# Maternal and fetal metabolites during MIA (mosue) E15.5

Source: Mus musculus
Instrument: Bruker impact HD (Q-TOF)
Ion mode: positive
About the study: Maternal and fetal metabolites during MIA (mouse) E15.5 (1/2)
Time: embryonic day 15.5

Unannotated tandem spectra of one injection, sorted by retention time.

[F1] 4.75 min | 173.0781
(113.9453 m/z, 79); (125.9622 m/z, 79); (130.9689 m/z, 90); (131.9305 m/z, 142); (142.9545 m/z, 106); (150.9655 m/z, 83); (151.9379 m/z, 79); (153.9543 m/z, 94); (155.9793 m/z, 79); (173.0773 m/z, 999)

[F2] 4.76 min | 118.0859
(97.0157 m/z, 85); (105.5164 m/z, 93); (118.0852 m/z, 999)

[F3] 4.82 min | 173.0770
(90.9481 m/z, 42); (100.9913 m/z, 86); (149.9365 m/z, 58); (150.9743 m/z, 50); (151.9414 m/z, 67); (154.9719 m/z, 47); (173.0773 m/z, 999)

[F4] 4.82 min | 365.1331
(115.0538 m/z, 96); (152.0604 m/z, 163); (190.0952 m/z, 103); (195.1185 m/z, 115); (209.8716 m/z, 100); (291.9190 m/z, 127); (303.0199 m/z, 103); (325.0208 m/z, 107); (363.2418 m/z, 215); (365.1360 m/z, 999)

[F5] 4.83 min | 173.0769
(113.0699 m/z, 69); (125.9653 m/z, 75); (127.1219 m/z, 67); (131.9493 m/z, 80); (132.8887 m/z, 72); (149.9339 m/z, 108); (151.9394 m/z, 75); (155.9695 m/z, 72); (167.0225 m/z, 69); (173.0777 m/z, 999)

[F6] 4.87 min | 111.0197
(87.0039 m/z, 797); (88.0042 m/z, 964); (96.0089 m/z, 321); (97.0101 m/z, 999); (99.0138 m/z, 447); (100.0118 m/z, 377); (106.0163 m/z, 342); (109.0179 m/z, 580)

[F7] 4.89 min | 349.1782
(136.0601 m/z, 119); (141.0604 m/z, 78); (153.0067 m/z, 68); (176.9594 m/z, 105); (184.1320 m/z, 89); (228.1226 m/z, 64); (249.9350 m/z, 68); (272.0387 m/z, 68); (347.1933 m/z, 80); (349.1764 m/z, 999)

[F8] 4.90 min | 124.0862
(83.0611 m/z, 406); (98.9592 m/z, 187); (106.0274 m/z, 319); (113.9638 m/z, 308); (124.0878 m/z, 999)

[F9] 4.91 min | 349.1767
(80.9504 m/z, 135); (95.0166 m/z, 153); (155.0477 m/z, 149); (165.8978 m/z, 135); (184.9822 m/z, 171); (264.9641 m/z, 144); (281.0907 m/z, 130); (333.3405 m/z, 144); (347.1573 m/z, 144); (349.1762 m/z, 999)

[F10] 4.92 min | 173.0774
(127.0784 m/z, 85); (132.9602 m/z, 79); (139.0206 m/z, 152); (147.0762 m/z, 66); (149.0999 m/z, 63); (149.9423 m/z, 111); (150.0533 m/z, 79); (155.9735 m/z, 145); (156.8934 m/z, 89); (173.0764 m/z, 999)

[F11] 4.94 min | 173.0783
(131.0337 m/z, 71); (133.9279 m/z, 49); (143.9937 m/z, 44); (149.9603 m/z, 142); (162.0049 m/z, 59); (173.0771 m/z, 999)

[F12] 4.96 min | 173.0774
(113.0215 m/z, 66); (119.0841 m/z, 66); (130.9650 m/z, 59); (131.9276 m/z, 57); (132.8878 m/z, 59); (133.9328 m/z, 71); (141.0556 m/z, 89); (143.1156 m/z, 54); (167.9836 m/z, 64); (173.0759 m/z, 999)

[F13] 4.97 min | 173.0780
(132.9279 m/z, 62); (149.9432 m/z, 109); (154.9634 m/z, 94); (173.0798 m/z, 999)

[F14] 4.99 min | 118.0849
(76.9342 m/z, 62); (91.0562 m/z, 113); (94.9436 m/z, 123); (118.0851 m/z, 999)

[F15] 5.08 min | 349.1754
(137.0482 m/z, 65); (147.9131 m/z, 80); (159.0056 m/z, 90); (226.0363 m/z, 113); (279.1122 m/z, 80); (281.0567 m/z, 73); (288.9689 m/z, 63); (309.9312 m/z, 68); (327.0450 m/z, 70); (349.1770 m/z, 999)

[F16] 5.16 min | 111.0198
(87.0028 m/z, 999); (88.0022 m/z, 738); (88.0215 m/z, 133); (96.0084 m/z, 239); (97.0085 m/z, 355); (98.0058 m/z, 239); (99.0108 m/z, 178); (100.0094 m/z, 427); (106.0126 m/z, 266); (109.0201 m/z, 555)

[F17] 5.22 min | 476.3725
(86.0352 m/z, 72); (119.0821 m/z, 91); (121.1038 m/z, 88); (137.1324 m/z, 77); (218.9806 m/z, 108); (293.1104 m/z, 94); (325.0802 m/z, 94); (450.9214 m/z, 83); (474.5213 m/z, 83); (476.3734 m/z, 999)

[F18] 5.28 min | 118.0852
(76.9306 m/z, 176); (85.9432 m/z, 139); (94.9450 m/z, 98); (118.0856 m/z, 999)

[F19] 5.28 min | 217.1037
(133.9305 m/z, 175); (133.9645 m/z, 59); (134.8890 m/z, 50); (151.9377 m/z, 71); (158.0814 m/z, 95); (193.0071 m/z, 92); (196.1004 m/z, 130); (204.0717 m/z, 74); (217.1016 m/z, 999)

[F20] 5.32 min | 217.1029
(149.0130 m/z, 111); (153.9340 m/z, 80); (174.9572 m/z, 88); (176.0109 m/z, 57); (193.0122 m/z, 71); (195.0138 m/z, 34); (217.1043 m/z, 999)

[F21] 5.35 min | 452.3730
(85.0313 m/z, 133); (173.9847 m/z, 46); (276.9036 m/z, 30); (294.2678 m/z, 38); (364.0454 m/z, 34); (372.4464 m/z, 40); (412.8128 m/z, 37); (437.0516 m/z, 35); (450.1983 m/z, 34); (452.3745 m/z, 999)

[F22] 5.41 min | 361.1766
(109.1010 m/z, 96); (157.9864 m/z, 112); (179.9068 m/z, 106); (189.0861 m/z, 80); (194.9394 m/z, 106); (219.0515 m/z, 90); (267.2811 m/z, 103); (286.9233 m/z, 106); (315.1145 m/z, 80); (361.1765 m/z, 999)

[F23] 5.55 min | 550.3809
(104.1066 m/z, 105); (124.9984 m/z, 105); (184.0738 m/z, 549); (357.8967 m/z, 88); (454.2148 m/z, 97); (486.7475 m/z, 99); (527.9929 m/z, 157); (537.0093 m/z, 163); (548.3279 m/z, 110); (550.3853 m/z, 999)

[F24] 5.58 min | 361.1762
(86.0955 m/z, 103); (152.0583 m/z, 70); (190.9826 m/z, 81); (224.9189 m/z, 70); (265.2457 m/z, 107); (281.8605 m/z, 62); (311.3184 m/z, 66); (337.0968 m/z, 92); (343.2594 m/z, 70); (361.1767 m/z, 999)

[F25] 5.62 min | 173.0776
(130.0521 m/z, 117); (132.9567 m/z, 108); (150.0099 m/z, 59); (150.9677 m/z, 88); (153.9573 m/z, 79); (160.9642 m/z, 76); (173.0779 m/z, 999)

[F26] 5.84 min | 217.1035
(100.9899 m/z, 71); (115.9484 m/z, 106); (135.9210 m/z, 184); (153.9374 m/z, 141); (173.9839 m/z, 95); (177.9243 m/z, 60); (188.0530 m/z, 74); (193.9072 m/z, 81); (204.0854 m/z, 74); (217.1027 m/z, 999)

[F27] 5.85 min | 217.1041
(128.9874 m/z, 68); (134.9376 m/z, 63); (162.0836 m/z, 68); (172.0458 m/z, 63); (174.9693 m/z, 74); (181.1182 m/z, 57); (192.9158 m/z, 87); (192.9999 m/z, 87); (204.0608 m/z, 120); (217.1029 m/z, 999)

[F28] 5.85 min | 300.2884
(83.0833 m/z, 83); (88.0386 m/z, 110); (148.9687 m/z, 86); (163.1506 m/z, 141); (238.9994 m/z, 121); (252.9023 m/z, 86); (282.2712 m/z, 86); (283.2593 m/z, 179); (285.1884 m/z, 96); (300.2917 m/z, 999)

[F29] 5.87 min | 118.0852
(76.9333 m/z, 95); (98.9830 m/z, 133); (118.0849 m/z, 999)

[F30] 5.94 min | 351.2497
(98.9695 m/z, 749); (143.0975 m/z, 583); (152.0454 m/z, 687); (217.9387 m/z, 791); (230.1501 m/z, 728); (277.8552 m/z, 624); (318.0291 m/z, 874); (325.8254 m/z, 583); (328.8757 m/z, 583); (349.1983 m/z, 999)

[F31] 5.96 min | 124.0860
(113.9646 m/z, 78); (124.0844 m/z, 999)

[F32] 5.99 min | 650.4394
(123.0529 m/z, 27); (124.9982 m/z, 95); (184.0717 m/z, 999); (185.0764 m/z, 36); (348.1905 m/z, 31); (395.8794 m/z, 30); (462.3243 m/z, 27); (467.3821 m/z, 29); (506.3891 m/z, 31); (650.4410 m/z, 804)

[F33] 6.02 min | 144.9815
(98.9845 m/z, 53); (104.0431 m/z, 102); (105.9539 m/z, 78); (117.9615 m/z, 115); (121.9642 m/z, 311); (125.9814 m/z, 98); (131.9606 m/z, 102); (134.9967 m/z, 102); (144.9794 m/z, 999)

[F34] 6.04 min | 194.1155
(117.0721 m/z, 94); (135.0412 m/z, 102); (148.9709 m/z, 86); (150.9338 m/z, 86); (151.0549 m/z, 131); (151.9363 m/z, 119); (167.0744 m/z, 86); (171.9383 m/z, 78); (188.9215 m/z, 111); (194.1167 m/z, 999)

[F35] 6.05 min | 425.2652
(185.1272 m/z, 112); (203.0613 m/z, 120); (281.1367 m/z, 132); (290.1152 m/z, 128); (314.9967 m/z, 120); (315.8963 m/z, 128); (322.2561 m/z, 144); (350.8404 m/z, 104); (380.3126 m/z, 124); (425.2608 m/z, 999)

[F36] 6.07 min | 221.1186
(79.0540 m/z, 100); (91.0524 m/z, 100); (97.9647 m/z, 91); (131.0001 m/z, 165); (149.0105 m/z, 113); (166.0864 m/z, 116); (175.1011 m/z, 85); (181.0851 m/z, 97); (193.1044 m/z, 116); (221.1196 m/z, 999)

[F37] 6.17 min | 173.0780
(89.9392 m/z, 106); (131.9522 m/z, 106); (148.9776 m/z, 313); (149.0028 m/z, 146); (149.9398 m/z, 217); (154.9609 m/z, 146); (173.0774 m/z, 999)

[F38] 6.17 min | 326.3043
(137.1307 m/z, 548); (174.9588 m/z, 861); (224.8667 m/z, 431); (265.2458 m/z, 470); (284.9185 m/z, 548); (286.9103 m/z, 509); (287.9868 m/z, 529); (290.8938 m/z, 607); (307.2631 m/z, 490); (309.2790 m/z, 999)

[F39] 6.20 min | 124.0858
(84.9612 m/z, 138); (124.0860 m/z, 999)

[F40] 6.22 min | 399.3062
(83.0843 m/z, 94); (130.9672 m/z, 115); (225.1093 m/z, 103); (279.0735 m/z, 109); (298.8462 m/z, 100); (333.1524 m/z, 91); (357.9657 m/z, 94); (383.2125 m/z, 91); (387.6672 m/z, 94); (399.3063 m/z, 999)

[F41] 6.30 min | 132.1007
(78.9964 m/z, 70); (86.0951 m/z, 492); (88.0043 m/z, 120); (100.0145 m/z, 123); (109.0180 m/z, 253); (112.9336 m/z, 77); (115.9627 m/z, 49); (120.0260 m/z, 123); (120.9601 m/z, 176); (132.0995 m/z, 999)

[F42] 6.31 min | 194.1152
(124.1177 m/z, 71); (131.9713 m/z, 55); (161.0942 m/z, 99); (170.9289 m/z, 126); (194.1166 m/z, 999)

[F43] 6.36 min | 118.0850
(76.9331 m/z, 127); (118.0855 m/z, 999)

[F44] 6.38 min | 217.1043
(145.9551 m/z, 89); (145.9763 m/z, 85); (147.0634 m/z, 119); (153.9366 m/z, 111); (155.9734 m/z, 98); (159.0048 m/z, 162); (173.9579 m/z, 89); (194.1170 m/z, 123); (201.1230 m/z, 106); (217.1033 m/z, 999)

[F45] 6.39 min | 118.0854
(76.9329 m/z, 60); (94.9474 m/z, 80); (118.0845 m/z, 999)

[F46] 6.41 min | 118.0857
(76.9310 m/z, 67); (85.9441 m/z, 89); (94.9409 m/z, 156); (118.0865 m/z, 999)

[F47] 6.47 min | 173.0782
(131.9520 m/z, 85); (139.0684 m/z, 119); (149.9760 m/z, 97); (154.9674 m/z, 74); (155.9816 m/z, 89); (173.0802 m/z, 999)

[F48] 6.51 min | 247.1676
(124.0856 m/z, 999); (126.0675 m/z, 163); (184.1072 m/z, 120); (189.1046 m/z, 115); (194.9920 m/z, 110); (203.0614 m/z, 115); (208.9338 m/z, 106); (215.9089 m/z, 163); (221.1451 m/z, 178); (238.9589 m/z, 96)

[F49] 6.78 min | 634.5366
(247.1094 m/z, 32); (300.8314 m/z, 32); (304.2583 m/z, 412); (305.2574 m/z, 80); (309.1467 m/z, 38); (331.2173 m/z, 34); (353.2646 m/z, 999); (354.2656 m/z, 271); (355.2661 m/z, 52); (490.8981 m/z, 55)

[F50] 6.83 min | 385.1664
(155.0007 m/z, 329); (166.9989 m/z, 316); (189.0047 m/z, 501); (203.0249 m/z, 307); (211.0256 m/z, 774); (215.0337 m/z, 389); (237.0409 m/z, 242); (291.0657 m/z, 242); (383.1641 m/z, 999); (385.1674 m/z, 714)

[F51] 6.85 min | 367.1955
(125.0585 m/z, 54); (210.0532 m/z, 56); (230.1938 m/z, 58); (235.1162 m/z, 63); (249.0835 m/z, 66); (285.1028 m/z, 61); (329.2450 m/z, 150); (365.1343 m/z, 65); (365.2777 m/z, 58); (367.1952 m/z, 999)

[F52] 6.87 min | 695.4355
(184.0691 m/z, 16); (227.0615 m/z, 25); (247.0700 m/z, 19); (253.0891 m/z, 17); (277.1086 m/z, 15); (366.8785 m/z, 15); (367.1927 m/z, 999); (368.1993 m/z, 162); (369.1955 m/z, 51); (385.2053 m/z, 102)

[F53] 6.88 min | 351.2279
(111.8728 m/z, 31); (178.9389 m/z, 27); (231.2052 m/z, 39); (281.1009 m/z, 48); (295.1194 m/z, 28); (308.9465 m/z, 40); (330.8586 m/z, 39); (331.3046 m/z, 42); (349.1707 m/z, 112); (351.2303 m/z, 999)

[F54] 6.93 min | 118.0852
(76.9306 m/z, 108); (94.0098 m/z, 115); (104.9389 m/z, 65); (115.0544 m/z, 86); (115.8694 m/z, 57); (118.0850 m/z, 999)

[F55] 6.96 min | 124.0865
(115.9661 m/z, 50); (124.0870 m/z, 999)

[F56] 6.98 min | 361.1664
(132.9962 m/z, 195); (166.9975 m/z, 176); (179.0009 m/z, 179); (190.9969 m/z, 185); (223.0235 m/z, 189); (229.0349 m/z, 166); (263.0588 m/z, 220); (266.0778 m/z, 198); (359.1642 m/z, 236); (361.1633 m/z, 999)

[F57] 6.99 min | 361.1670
(166.9992 m/z, 197); (176.9912 m/z, 288); (189.0090 m/z, 357); (198.9960 m/z, 190); (211.0232 m/z, 270); (223.0313 m/z, 394); (262.1286 m/z, 266); (291.0839 m/z, 182); (359.1650 m/z, 262); (361.1657 m/z, 999)

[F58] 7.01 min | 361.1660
(167.0019 m/z, 216); (170.9967 m/z, 209); (174.9856 m/z, 193); (189.0048 m/z, 302); (203.0172 m/z, 335); (207.0157 m/z, 189); (211.0274 m/z, 206); (223.0237 m/z, 229); (359.1680 m/z, 382); (361.1662 m/z, 999)

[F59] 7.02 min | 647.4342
(327.9449 m/z, 47); (343.1920 m/z, 999); (344.1949 m/z, 243); (345.1913 m/z, 79); (347.1883 m/z, 60); (361.2030 m/z, 477); (362.2046 m/z, 174); (365.9949 m/z, 50); (496.2634 m/z, 50); (644.4963 m/z, 49)

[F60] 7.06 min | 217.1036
(109.1016 m/z, 67); (133.9272 m/z, 56); (138.0182 m/z, 56); (149.0143 m/z, 148); (151.9399 m/z, 73); (167.0182 m/z, 56); (174.9613 m/z, 98); (192.9679 m/z, 50); (217.1034 m/z, 999)

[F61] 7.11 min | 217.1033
(131.0023 m/z, 164); (133.9321 m/z, 50); (149.0013 m/z, 87); (149.1376 m/z, 103); (153.9447 m/z, 98); (177.0155 m/z, 69); (192.9744 m/z, 45); (217.1048 m/z, 999)

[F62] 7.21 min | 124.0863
(79.0562 m/z, 56); (124.0856 m/z, 999)

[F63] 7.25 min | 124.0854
(115.9630 m/z, 73); (116.9705 m/z, 48); (124.0856 m/z, 999)

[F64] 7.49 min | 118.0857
(76.9323 m/z, 122); (118.0850 m/z, 999)

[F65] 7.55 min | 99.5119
(79.9953 m/z, 302); (87.0035 m/z, 509); (88.0033 m/z, 999); (88.0202 m/z, 490); (89.0057 m/z, 452); (96.0003 m/z, 377); (96.9977 m/z, 565)

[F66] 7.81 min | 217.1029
(136.9306 m/z, 116); (151.9361 m/z, 83); (157.1052 m/z, 153); (173.9670 m/z, 116); (174.9565 m/z, 55); (175.8966 m/z, 102); (176.9735 m/z, 97); (192.9665 m/z, 116); (214.9452 m/z, 139); (217.1067 m/z, 999)

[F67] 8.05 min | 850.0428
(184.0720 m/z, 259); (224.9060 m/z, 135); (226.9062 m/z, 135); (305.9834 m/z, 159); (306.9911 m/z, 151); (663.8508 m/z, 143); (675.9572 m/z, 195); (682.1327 m/z, 143); (807.9962 m/z, 999); (850.0422 m/z, 426)

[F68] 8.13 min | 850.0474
(184.0708 m/z, 222); (184.8781 m/z, 111); (242.8589 m/z, 111); (245.9432 m/z, 115); (538.2993 m/z, 139); (549.4683 m/z, 111); (612.2618 m/z, 131); (807.9928 m/z, 999); (809.0115 m/z, 174); (850.0522 m/z, 587)

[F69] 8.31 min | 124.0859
(80.0408 m/z, 45); (102.9591 m/z, 94); (107.0565 m/z, 57); (116.9692 m/z, 54); (120.9589 m/z, 54); (124.0861 m/z, 999)

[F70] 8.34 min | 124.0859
(123.0543 m/z, 427); (123.0902 m/z, 108); (123.1181 m/z, 48); (123.9620 m/z, 52); (124.0383 m/z, 127); (124.0854 m/z, 999)

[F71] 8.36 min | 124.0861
(123.0532 m/z, 160); (123.0771 m/z, 108); (123.0906 m/z, 134); (123.1128 m/z, 35); (123.1671 m/z, 22); (124.0427 m/z, 45); (124.0878 m/z, 999)

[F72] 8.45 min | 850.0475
(175.9940 m/z, 167); (184.0803 m/z, 167); (245.9348 m/z, 276); (313.2171 m/z, 149); (317.9345 m/z, 176); (531.2481 m/z, 145); (549.5010 m/z, 158); (808.0002 m/z, 999); (809.0088 m/z, 267); (850.0534 m/z, 710)

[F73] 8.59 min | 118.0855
(116.9711 m/z, 229); (117.9563 m/z, 368); (117.9847 m/z, 120); (118.0850 m/z, 999)

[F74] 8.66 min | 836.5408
(184.0701 m/z, 999); (283.9934 m/z, 148); (649.5238 m/z, 375); (651.5377 m/z, 979); (652.2980 m/z, 120); (652.5323 m/z, 378); (653.5343 m/z, 215); (834.5375 m/z, 442); (834.5948 m/z, 655); (836.5463 m/z, 759)

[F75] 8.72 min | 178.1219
(91.0540 m/z, 65); (116.0640 m/z, 86); (119.0483 m/z, 224); (171.9447 m/z, 43); (178.1234 m/z, 999)

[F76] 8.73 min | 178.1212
(91.0538 m/z, 138); (119.0508 m/z, 85); (155.9360 m/z, 88); (173.9449 m/z, 71); (178.1233 m/z, 999)

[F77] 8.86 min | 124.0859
(84.0443 m/z, 52); (124.0844 m/z, 999)

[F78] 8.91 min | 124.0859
(123.0544 m/z, 325); (123.0791 m/z, 174); (123.1164 m/z, 70); (124.0586 m/z, 48); (124.0859 m/z, 999)

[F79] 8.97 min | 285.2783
(87.0781 m/z, 81); (107.0364 m/z, 73); (123.1167 m/z, 88); (149.1315 m/z, 88); (233.9028 m/z, 154); (243.8869 m/z, 73); (263.8855 m/z, 73); (265.2473 m/z, 88); (281.8989 m/z, 81); (285.2755 m/z, 999)

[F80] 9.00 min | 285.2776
(85.0973 m/z, 79); (87.0794 m/z, 60); (111.1154 m/z, 60); (117.0865 m/z, 50); (127.1442 m/z, 55); (188.0001 m/z, 56); (205.1962 m/z, 58); (235.8874 m/z, 53); (244.9562 m/z, 65); (285.2799 m/z, 999)

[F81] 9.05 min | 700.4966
(124.9961 m/z, 48); (184.0734 m/z, 999); (185.0817 m/z, 45); (226.0347 m/z, 32); (313.2717 m/z, 61); (364.2634 m/z, 36); (411.9522 m/z, 33); (698.4766 m/z, 70); (698.5225 m/z, 40); (700.4895 m/z, 446)

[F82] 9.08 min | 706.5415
(124.1422 m/z, 31); (124.9990 m/z, 44); (184.0723 m/z, 999); (185.0777 m/z, 73); (313.2754 m/z, 57); (523.4724 m/z, 31); (524.4234 m/z, 35); (703.5126 m/z, 53); (704.5266 m/z, 86); (706.5377 m/z, 345)

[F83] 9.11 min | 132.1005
(86.0965 m/z, 999); (88.0031 m/z, 150); (97.0097 m/z, 232); (98.0046 m/z, 114); (106.0156 m/z, 111); (111.0189 m/z, 107); (112.0164 m/z, 114); (126.9693 m/z, 107); (128.9647 m/z, 107); (132.1005 m/z, 885)

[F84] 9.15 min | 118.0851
(76.9336 m/z, 75); (91.0548 m/z, 68); (106.0134 m/z, 53); (108.1072 m/z, 87); (118.0845 m/z, 999)

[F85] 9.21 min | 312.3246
(186.0756 m/z, 77); (197.2318 m/z, 64); (201.0284 m/z, 86); (225.0064 m/z, 64); (228.0155 m/z, 83); (270.2659 m/z, 67); (275.1003 m/z, 80); (292.1078 m/z, 64); (293.2920 m/z, 67); (312.3241 m/z, 999)

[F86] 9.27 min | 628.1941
(223.0674 m/z, 164); (225.0414 m/z, 314); (285.0087 m/z, 272); (297.0802 m/z, 155); (299.0593 m/z, 326); (355.0707 m/z, 633); (356.0657 m/z, 204); (371.0977 m/z, 999); (372.1007 m/z, 391); (445.1177 m/z, 172)

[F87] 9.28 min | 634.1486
(184.8878 m/z, 113); (223.0659 m/z, 111); (351.1206 m/z, 102); (355.0703 m/z, 102); (357.0666 m/z, 94); (358.0616 m/z, 97); (372.0967 m/z, 94); (374.1233 m/z, 94); (421.2444 m/z, 87); (634.1553 m/z, 999)

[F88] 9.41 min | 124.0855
(122.9545 m/z, 28); (123.0544 m/z, 178); (123.0880 m/z, 184); (123.9635 m/z, 27); (124.0356 m/z, 65); (124.0854 m/z, 999); (124.1532 m/z, 20)

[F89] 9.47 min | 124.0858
(96.0767 m/z, 28); (124.0869 m/z, 999)

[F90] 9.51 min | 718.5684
(184.0449 m/z, 32); (184.0721 m/z, 999); (185.0760 m/z, 67); (186.0752 m/z, 36); (282.2721 m/z, 31); (577.5198 m/z, 196); (578.5164 m/z, 125); (579.5291 m/z, 58); (716.5748 m/z, 31); (718.5715 m/z, 460)

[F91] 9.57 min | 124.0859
(123.0530 m/z, 119); (123.0907 m/z, 29); (123.9651 m/z, 72); (124.0860 m/z, 999)

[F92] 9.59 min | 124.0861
(107.0576 m/z, 20); (124.0866 m/z, 999)

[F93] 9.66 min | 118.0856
(116.9703 m/z, 193); (117.9615 m/z, 73); (117.9774 m/z, 34); (118.0854 m/z, 999)

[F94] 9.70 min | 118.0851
(96.9484 m/z, 89); (118.0853 m/z, 999)

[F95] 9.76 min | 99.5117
(97.0088 m/z, 195); (99.5117 m/z, 999)

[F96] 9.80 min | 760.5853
(146.9816 m/z, 50); (184.0723 m/z, 999); (185.0752 m/z, 47); (574.4868 m/z, 22); (575.5087 m/z, 47); (577.5179 m/z, 35); (756.5465 m/z, 65); (757.5590 m/z, 145); (758.5634 m/z, 171); (760.5872 m/z, 586)

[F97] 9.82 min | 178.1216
(119.0501 m/z, 217); (121.0815 m/z, 50); (124.1001 m/z, 102); (135.9261 m/z, 121); (137.0974 m/z, 121); (153.9385 m/z, 93); (171.9486 m/z, 74); (178.1234 m/z, 999)

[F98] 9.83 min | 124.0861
(123.0540 m/z, 274); (124.0420 m/z, 110); (124.0861 m/z, 999); (124.1126 m/z, 37)

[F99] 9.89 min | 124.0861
(83.0566 m/z, 53); (124.0866 m/z, 999)

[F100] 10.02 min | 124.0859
(107.0575 m/z, 36); (115.9631 m/z, 26); (124.0852 m/z, 999)
